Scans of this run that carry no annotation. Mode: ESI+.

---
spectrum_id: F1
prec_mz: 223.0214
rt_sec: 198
peak_list:
  - mz: 144.9879
    int: 100
  - mz: 123.9917
    int: 50
  - mz: 181.0282
    int: 37
  - mz: 164.9773
    int: 30
  - mz: 153.9928
    int: 24
  - mz: 154.9928
    int: 23
  - mz: 114.9861
    int: 22
  - mz: 139.0179
    int: 21
  - mz: 134.9199
    int: 20
  - mz: 145.9864
    int: 19
  - mz: 155.9708
    int: 18
  - mz: 143.9806
    int: 17
  - mz: 125.9690
    int: 17
  - mz: 134.9737
    int: 15

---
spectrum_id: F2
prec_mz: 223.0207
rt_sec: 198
peak_list:
  - mz: 144.9879
    int: 100
  - mz: 123.9914
    int: 44
  - mz: 154.9930
    int: 27
  - mz: 164.9764
    int: 26
  - mz: 153.9923
    int: 25
  - mz: 181.0292
    int: 21
  - mz: 155.9719
    int: 17
  - mz: 143.9808
    int: 17
  - mz: 163.0184
    int: 15
  - mz: 145.9864
    int: 13
  - mz: 134.9200
    int: 13
  - mz: 114.9867
    int: 11
  - mz: 116.9642
    int: 11
  - mz: 139.0187
    int: 10

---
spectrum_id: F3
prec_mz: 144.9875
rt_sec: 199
peak_list:
  - mz: 123.9911
    int: 100
  - mz: 134.9194
    int: 43
  - mz: 62.0185
    int: 28
  - mz: 90.9474
    int: 19
  - mz: 108.9580
    int: 17
  - mz: 46.9953
    int: 15
  - mz: 139.0178
    int: 13
  - mz: 45.9870
    int: 13
  - mz: 124.9887
    int: 10
  - mz: 127.9871
    int: 9
  - mz: 114.9851
    int: 9
  - mz: 116.9799
    int: 8
  - mz: 44.9795
    int: 8
  - mz: 79.0213
    int: 8

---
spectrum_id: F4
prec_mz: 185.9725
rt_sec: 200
peak_list:
  - mz: 123.9916
    int: 100
  - mz: 145.9864
    int: 72
  - mz: 144.9876
    int: 51
  - mz: 124.9901
    int: 42
  - mz: 143.9803
    int: 36
  - mz: 134.9749
    int: 36
  - mz: 181.0289
    int: 27
  - mz: 114.9861
    int: 26
  - mz: 154.9928
    int: 24
  - mz: 115.9844
    int: 18
  - mz: 148.0062
    int: 17
  - mz: 116.9644
    int: 17
  - mz: 134.9202
    int: 16
  - mz: 108.9579
    int: 16

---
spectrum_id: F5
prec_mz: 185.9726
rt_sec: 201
peak_list:
  - mz: 123.9913
    int: 100
  - mz: 145.9861
    int: 79
  - mz: 124.9900
    int: 58
  - mz: 144.9878
    int: 52
  - mz: 143.9802
    int: 49
  - mz: 154.9923
    int: 45
  - mz: 181.0289
    int: 31
  - mz: 134.9199
    int: 31
  - mz: 134.9747
    int: 30
  - mz: 114.9859
    int: 27
  - mz: 97.0075
    int: 23
  - mz: 164.9766
    int: 20
  - mz: 168.9614
    int: 19
  - mz: 116.9644
    int: 17

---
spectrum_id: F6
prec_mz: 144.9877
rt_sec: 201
peak_list:
  - mz: 123.9915
    int: 100
  - mz: 62.0184
    int: 38
  - mz: 134.9198
    int: 28
  - mz: 46.9951
    int: 18
  - mz: 90.9479
    int: 18
  - mz: 114.9862
    int: 16
  - mz: 139.0187
    int: 13
  - mz: 116.9093
    int: 13
  - mz: 108.9579
    int: 12
  - mz: 45.9870
    int: 12
  - mz: 127.9873
    int: 10
  - mz: 100.0752
    int: 8
  - mz: 44.9793
    int: 8
  - mz: 106.9794
    int: 8

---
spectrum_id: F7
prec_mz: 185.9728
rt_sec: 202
peak_list:
  - mz: 123.9912
    int: 100
  - mz: 145.9858
    int: 75
  - mz: 144.9881
    int: 69
  - mz: 124.9899
    int: 50
  - mz: 143.9798
    int: 47
  - mz: 181.0288
    int: 33
  - mz: 154.9922
    int: 32
  - mz: 134.9743
    int: 27
  - mz: 114.9866
    int: 25
  - mz: 152.9307
    int: 23
  - mz: 134.9191
    int: 20
  - mz: 164.9764
    int: 19
  - mz: 125.9691
    int: 18
  - mz: 90.9478
    int: 16

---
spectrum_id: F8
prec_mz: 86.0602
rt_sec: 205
peak_list:
  - mz: 86.0594
    int: 100
  - mz: 67.0153
    int: 13
  - mz: 69.0322
    int: 10
  - mz: 51.0161
    int: 4
  - mz: 69.0167
    int: 4
  - mz: 70.0366
    int: 3
  - mz: 52.0115
    int: 3
  - mz: 53.9371
    int: 3
  - mz: 45.9848
    int: 3
  - mz: 78.0122
    int: 3
  - mz: 54.0099
    int: 2

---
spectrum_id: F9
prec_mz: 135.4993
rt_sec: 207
peak_list:
  - mz: 95.0089
    int: 100
  - mz: 90.9478
    int: 48
  - mz: 104.0136
    int: 46
  - mz: 108.9582
    int: 34
  - mz: 116.0047
    int: 33
  - mz: 86.9935
    int: 31
  - mz: 125.0105
    int: 25
  - mz: 86.0043
    int: 23
  - mz: 72.0807
    int: 22
  - mz: 131.9751
    int: 19
  - mz: 55.9335
    int: 19
  - mz: 123.9911
    int: 19
  - mz: 95.9997
    int: 18
  - mz: 117.9760
    int: 15

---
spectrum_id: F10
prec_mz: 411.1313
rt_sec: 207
peak_list:
  - mz: 351.1281
    int: 100
  - mz: 333.1174
    int: 28
  - mz: 134.9571
    int: 23
  - mz: 152.9661
    int: 19
  - mz: 352.1318
    int: 14
  - mz: 335.1654
    int: 7
  - mz: 274.9315
    int: 5
  - mz: 353.1280
    int: 5
  - mz: 334.1229
    int: 4
  - mz: 374.1422
    int: 4
  - mz: 61.0102
    int: 4
  - mz: 269.0849
    int: 4
  - mz: 375.1445
    int: 4
  - mz: 153.9603
    int: 4

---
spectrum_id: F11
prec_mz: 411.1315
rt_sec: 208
peak_list:
  - mz: 351.1282
    int: 100
  - mz: 134.9567
    int: 32
  - mz: 333.1189
    int: 25
  - mz: 352.1312
    int: 17
  - mz: 152.9665
    int: 13
  - mz: 374.1443
    int: 9
  - mz: 353.1289
    int: 9
  - mz: 196.9188
    int: 7
  - mz: 291.1255
    int: 7
  - mz: 334.1210
    int: 7
  - mz: 271.0976
    int: 6
  - mz: 150.9519
    int: 6
  - mz: 309.1321
    int: 5
  - mz: 253.0882
    int: 5

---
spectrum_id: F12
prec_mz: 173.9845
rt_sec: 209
peak_list:
  - mz: 123.9913
    int: 100
  - mz: 116.0051
    int: 79
  - mz: 125.0106
    int: 66
  - mz: 150.9681
    int: 56
  - mz: 146.0062
    int: 47
  - mz: 168.9793
    int: 41
  - mz: 132.9582
    int: 38
  - mz: 168.9614
    int: 34
  - mz: 95.0092
    int: 30
  - mz: 107.0003
    int: 26
  - mz: 90.9473
    int: 24
  - mz: 142.9537
    int: 24
  - mz: 108.9585
    int: 19
  - mz: 173.9853
    int: 17

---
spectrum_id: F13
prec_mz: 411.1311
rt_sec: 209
peak_list:
  - mz: 351.1285
    int: 100
  - mz: 134.9559
    int: 29
  - mz: 333.1176
    int: 26
  - mz: 152.9666
    int: 12
  - mz: 352.1305
    int: 11
  - mz: 374.1446
    int: 8
  - mz: 353.1271
    int: 8
  - mz: 255.1052
    int: 7
  - mz: 334.1209
    int: 7
  - mz: 61.0104
    int: 7
  - mz: 148.9902
    int: 6
  - mz: 365.1426
    int: 6
  - mz: 375.1456
    int: 6
  - mz: 196.9194
    int: 6

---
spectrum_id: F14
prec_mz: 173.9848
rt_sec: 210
peak_list:
  - mz: 150.9681
    int: 100
  - mz: 123.9912
    int: 78
  - mz: 116.0053
    int: 65
  - mz: 125.0109
    int: 57
  - mz: 146.0064
    int: 52
  - mz: 132.9585
    int: 46
  - mz: 95.0083
    int: 35
  - mz: 90.9474
    int: 34
  - mz: 168.9788
    int: 29
  - mz: 114.9857
    int: 26
  - mz: 97.9953
    int: 21
  - mz: 107.0005
    int: 21
  - mz: 129.0070
    int: 21
  - mz: 46.9947
    int: 20

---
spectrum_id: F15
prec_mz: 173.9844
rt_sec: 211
peak_list:
  - mz: 150.9689
    int: 100
  - mz: 123.9919
    int: 83
  - mz: 116.0053
    int: 75
  - mz: 146.0064
    int: 59
  - mz: 125.0108
    int: 55
  - mz: 90.9476
    int: 51
  - mz: 168.9792
    int: 50
  - mz: 108.9586
    int: 49
  - mz: 107.0008
    int: 39
  - mz: 132.9578
    int: 39
  - mz: 79.0212
    int: 25
  - mz: 104.0149
    int: 23
  - mz: 114.9854
    int: 21
  - mz: 168.9611
    int: 19

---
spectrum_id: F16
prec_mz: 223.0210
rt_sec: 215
peak_list:
  - mz: 144.9881
    int: 100
  - mz: 181.0285
    int: 82
  - mz: 123.9913
    int: 51
  - mz: 139.0175
    int: 39
  - mz: 164.9757
    int: 37
  - mz: 97.0073
    int: 28
  - mz: 145.0077
    int: 25
  - mz: 134.9754
    int: 23
  - mz: 143.9797
    int: 23
  - mz: 223.0220
    int: 21
  - mz: 114.9859
    int: 20
  - mz: 121.0076
    int: 20
  - mz: 153.9939
    int: 18
  - mz: 155.9718
    int: 18

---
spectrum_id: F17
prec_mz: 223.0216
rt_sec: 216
peak_list:
  - mz: 144.9875
    int: 100
  - mz: 181.0288
    int: 55
  - mz: 123.9915
    int: 52
  - mz: 164.9765
    int: 48
  - mz: 139.0182
    int: 41
  - mz: 153.9920
    int: 39
  - mz: 163.0179
    int: 38
  - mz: 97.0077
    int: 30
  - mz: 143.9803
    int: 28
  - mz: 223.0219
    int: 25
  - mz: 154.9934
    int: 24
  - mz: 145.0069
    int: 18
  - mz: 116.9648
    int: 17
  - mz: 145.9872
    int: 17

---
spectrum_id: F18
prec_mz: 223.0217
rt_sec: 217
peak_list:
  - mz: 144.9879
    int: 100
  - mz: 181.0286
    int: 58
  - mz: 123.9919
    int: 55
  - mz: 164.9768
    int: 47
  - mz: 163.0184
    int: 44
  - mz: 97.0078
    int: 41
  - mz: 154.9931
    int: 34
  - mz: 153.9930
    int: 33
  - mz: 145.0084
    int: 30
  - mz: 139.0182
    int: 24
  - mz: 121.0085
    int: 24
  - mz: 155.9708
    int: 23
  - mz: 154.9063
    int: 21
  - mz: 125.9700
    int: 20

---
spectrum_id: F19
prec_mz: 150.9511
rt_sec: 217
peak_list:
  - mz: 108.9579
    int: 100
  - mz: 90.9475
    int: 59
  - mz: 68.9524
    int: 45
  - mz: 108.0162
    int: 35
  - mz: 122.9834
    int: 32
  - mz: 136.9958
    int: 32
  - mz: 127.9895
    int: 29
  - mz: 109.0154
    int: 25
  - mz: 126.9689
    int: 25
  - mz: 79.0213
    int: 20
  - mz: 88.9666
    int: 17
  - mz: 113.9778
    int: 17
  - mz: 134.9178
    int: 15
  - mz: 125.9625
    int: 15

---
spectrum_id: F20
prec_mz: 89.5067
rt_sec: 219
peak_list:
  - mz: 87.0044
    int: 100
  - mz: 68.9516
    int: 61
  - mz: 55.9346
    int: 45
  - mz: 86.0061
    int: 29
  - mz: 87.9996
    int: 19
  - mz: 77.9579
    int: 16
  - mz: 57.0449
    int: 15
  - mz: 82.9563
    int: 12

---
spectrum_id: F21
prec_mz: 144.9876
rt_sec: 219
peak_list:
  - mz: 123.9912
    int: 100
  - mz: 62.0186
    int: 37
  - mz: 134.9197
    int: 33
  - mz: 139.0179
    int: 30
  - mz: 114.9860
    int: 22
  - mz: 46.9951
    int: 20
  - mz: 108.9583
    int: 20
  - mz: 97.0074
    int: 15
  - mz: 124.9903
    int: 13
  - mz: 90.9477
    int: 13
  - mz: 106.9782
    int: 13
  - mz: 127.9871
    int: 12
  - mz: 100.0757
    int: 10
  - mz: 116.9090
    int: 9

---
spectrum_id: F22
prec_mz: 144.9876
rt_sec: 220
peak_list:
  - mz: 123.9916
    int: 100
  - mz: 134.9195
    int: 78
  - mz: 62.0186
    int: 41
  - mz: 139.0182
    int: 35
  - mz: 46.9949
    int: 26
  - mz: 108.9576
    int: 25
  - mz: 116.9088
    int: 24
  - mz: 97.0069
    int: 19
  - mz: 61.0101
    int: 15
  - mz: 100.0749
    int: 15
  - mz: 44.9794
    int: 14
  - mz: 114.9859
    int: 14
  - mz: 106.9776
    int: 12
  - mz: 90.9471
    int: 11

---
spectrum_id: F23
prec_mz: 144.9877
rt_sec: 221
peak_list:
  - mz: 123.9911
    int: 100
  - mz: 62.0182
    int: 53
  - mz: 46.9950
    int: 37
  - mz: 139.0179
    int: 37
  - mz: 134.9198
    int: 33
  - mz: 108.9582
    int: 22
  - mz: 127.9878
    int: 21
  - mz: 97.0071
    int: 15
  - mz: 114.9866
    int: 15
  - mz: 90.9472
    int: 14
  - mz: 106.9793
    int: 14
  - mz: 116.9098
    int: 12
  - mz: 88.9683
    int: 11
  - mz: 100.0752
    int: 11

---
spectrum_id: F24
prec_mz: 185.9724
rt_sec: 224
peak_list:
  - mz: 123.9915
    int: 100
  - mz: 181.0285
    int: 60
  - mz: 145.9859
    int: 52
  - mz: 97.0077
    int: 43
  - mz: 144.9874
    int: 41
  - mz: 124.9902
    int: 38
  - mz: 143.9803
    int: 34
  - mz: 163.0186
    int: 30
  - mz: 134.9749
    int: 29
  - mz: 139.0192
    int: 29
  - mz: 154.9926
    int: 26
  - mz: 134.9202
    int: 25
  - mz: 145.0067
    int: 24
  - mz: 125.9692
    int: 21

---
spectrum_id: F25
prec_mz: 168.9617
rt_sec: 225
peak_list:
  - mz: 108.0168
    int: 100
  - mz: 143.9802
    int: 83
  - mz: 125.9701
    int: 44
  - mz: 99.0120
    int: 40
  - mz: 134.9751
    int: 40
  - mz: 109.0152
    int: 36
  - mz: 107.9589
    int: 34
  - mz: 116.9639
    int: 26
  - mz: 115.0549
    int: 22
  - mz: 100.0019
    int: 20
  - mz: 90.9487
    int: 19
  - mz: 117.0220
    int: 17
  - mz: 162.9587
    int: 17
  - mz: 134.9940
    int: 15

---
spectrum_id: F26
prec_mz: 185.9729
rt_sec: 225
peak_list:
  - mz: 123.9915
    int: 100
  - mz: 145.9858
    int: 87
  - mz: 124.9895
    int: 80
  - mz: 181.0292
    int: 77
  - mz: 134.9745
    int: 65
  - mz: 97.0077
    int: 64
  - mz: 143.9794
    int: 58
  - mz: 163.0183
    int: 56
  - mz: 139.0181
    int: 54
  - mz: 145.0072
    int: 48
  - mz: 164.9764
    int: 47
  - mz: 107.9586
    int: 46
  - mz: 144.9867
    int: 44
  - mz: 134.9194
    int: 43

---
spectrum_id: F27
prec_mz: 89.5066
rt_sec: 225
peak_list:
  - mz: 87.0040
    int: 100
  - mz: 55.9340
    int: 58
  - mz: 68.9512
    int: 29
  - mz: 88.0051
    int: 10
  - mz: 77.9567
    int: 9
  - mz: 86.0075
    int: 9
  - mz: 76.9585
    int: 8
  - mz: 47.0119
    int: 7
  - mz: 67.9511
    int: 5

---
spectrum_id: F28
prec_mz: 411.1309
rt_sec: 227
peak_list:
  - mz: 351.1293
    int: 100
  - mz: 134.9559
    int: 38
  - mz: 333.1173
    int: 37
  - mz: 152.9671
    int: 23
  - mz: 291.1253
    int: 12
  - mz: 196.9164
    int: 11
  - mz: 374.1433
    int: 10
  - mz: 352.1314
    int: 9
  - mz: 335.1662
    int: 8
  - mz: 353.1272
    int: 8
  - mz: 349.1348
    int: 8
  - mz: 150.9518
    int: 8
  - mz: 271.0987
    int: 7
  - mz: 273.1140
    int: 7

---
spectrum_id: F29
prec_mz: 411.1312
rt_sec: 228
peak_list:
  - mz: 351.1284
    int: 100
  - mz: 333.1180
    int: 24
  - mz: 134.9558
    int: 21
  - mz: 152.9672
    int: 18
  - mz: 352.1306
    int: 15
  - mz: 168.9621
    int: 11
  - mz: 374.1440
    int: 11
  - mz: 353.1279
    int: 10
  - mz: 271.1003
    int: 8
  - mz: 291.1255
    int: 7
  - mz: 274.9315
    int: 5
  - mz: 335.1671
    int: 4
  - mz: 150.9509
    int: 4
  - mz: 196.9188
    int: 4

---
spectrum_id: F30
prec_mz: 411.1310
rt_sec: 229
peak_list:
  - mz: 351.1279
    int: 100
  - mz: 134.9560
    int: 32
  - mz: 333.1183
    int: 23
  - mz: 152.9661
    int: 19
  - mz: 352.1299
    int: 15
  - mz: 168.9609
    int: 10
  - mz: 196.9179
    int: 8
  - mz: 291.1256
    int: 6
  - mz: 334.1225
    int: 6
  - mz: 374.1432
    int: 6
  - mz: 353.1257
    int: 5
  - mz: 335.1687
    int: 4
  - mz: 309.1331
    int: 4
  - mz: 195.9188
    int: 4

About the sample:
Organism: Stereospermum acuminatissimum
Study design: Dereplication of iridoid-type compounds in an extract of Stereospermum acuminatissimum using GNPS molecular networking.
Data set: extraction of irridoids from stereospermum genus.
MassIVE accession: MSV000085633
